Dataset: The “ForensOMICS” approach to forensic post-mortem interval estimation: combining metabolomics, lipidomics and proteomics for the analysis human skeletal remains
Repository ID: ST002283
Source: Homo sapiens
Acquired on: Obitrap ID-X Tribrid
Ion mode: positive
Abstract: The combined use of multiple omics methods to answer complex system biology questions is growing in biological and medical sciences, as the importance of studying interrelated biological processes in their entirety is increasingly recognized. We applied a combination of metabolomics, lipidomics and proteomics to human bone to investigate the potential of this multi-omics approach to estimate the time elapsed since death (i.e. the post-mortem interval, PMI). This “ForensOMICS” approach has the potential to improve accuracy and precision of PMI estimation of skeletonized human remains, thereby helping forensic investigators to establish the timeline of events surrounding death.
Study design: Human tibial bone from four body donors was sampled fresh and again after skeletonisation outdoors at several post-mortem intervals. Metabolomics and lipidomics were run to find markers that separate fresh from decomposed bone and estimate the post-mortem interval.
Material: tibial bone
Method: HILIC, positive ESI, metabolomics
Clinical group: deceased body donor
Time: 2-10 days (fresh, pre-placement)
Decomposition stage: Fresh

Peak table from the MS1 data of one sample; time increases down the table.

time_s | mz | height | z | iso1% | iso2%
196 | 734.5188 | 1.5e5 | - | - | -
196 | 772.6115 | 1.5e5 | 1 | 47 | -
196 | 687.4296 | 1.4e5 | - | - | -
196 | 407.1888 | 1.3e5 | - | - | -
196 | 112.0752 | 1.3e5 | - | - | -
196 | 286.1862 | 1.3e5 | - | - | -
196 | 705.0099 | 1.3e5 | - | - | -
196 | 272.1706 | 1.2e5 | - | - | -
196 | 183.1120 | 1.2e5 | - | - | -
196 | 526.4294 | 1.1e5 | - | - | -
196 | 843.5802 | 1.1e5 | 1 | 34 | -
196 | 578.4119 | 1.1e5 | - | - | -
196 | 709.4424 | 1.0e5 | - | - | -
196 | 355.2067 | 1.0e5 | - | - | -
196 | 336.1653 | 9.6e4 | - | - | -
196 | 596.5071 | 9.1e4 | - | - | -
196 | 700.5545 | 9.1e4 | - | - | -
196 | 414.1973 | 8.8e4 | - | - | -
196 | 568.7325 | 8.6e4 | - | - | -
196 | 685.5629 | 7.3e4 | - | - | -
196 | 902.6253 | 7.1e4 | - | - | -
196 | 880.6125 | 7.0e4 | - | - | -
196 | 311.1701 | 7.0e4 | - | - | -
196 | 651.1192 | 6.8e4 | - | - | -
196 | 375.1653 | 6.7e4 | - | - | -
196 | 176.0910 | 6.6e4 | - | - | -
196 | 606.3675 | 6.6e4 | - | - | -
196 | 252.2060 | 6.3e4 | - | - | -
196 | 820.0099 | 6.2e4 | - | - | -
196 | 273.1910 | 6.2e4 | - | - | -
196 | 335.1090 | 6.2e4 | - | - | -
196 | 392.1916 | 6.2e4 | - | - | -
197 | 689.4891 | 3.9e5 | - | - | -
197 | 755.5279 | 2.7e5 | 1 | 56 | -
197 | 814.0718 | 2.1e5 | 2 | 69 | -
197 | 777.5413 | 1.7e5 | - | - | -
197 | 304.2106 | 1.7e5 | - | - | -
197 | 572.4300 | 1.6e5 | - | - | -
197 | 799.5539 | 1.5e5 | - | - | -
197 | 607.0926 | 1.4e5 | 3 | 80 | -
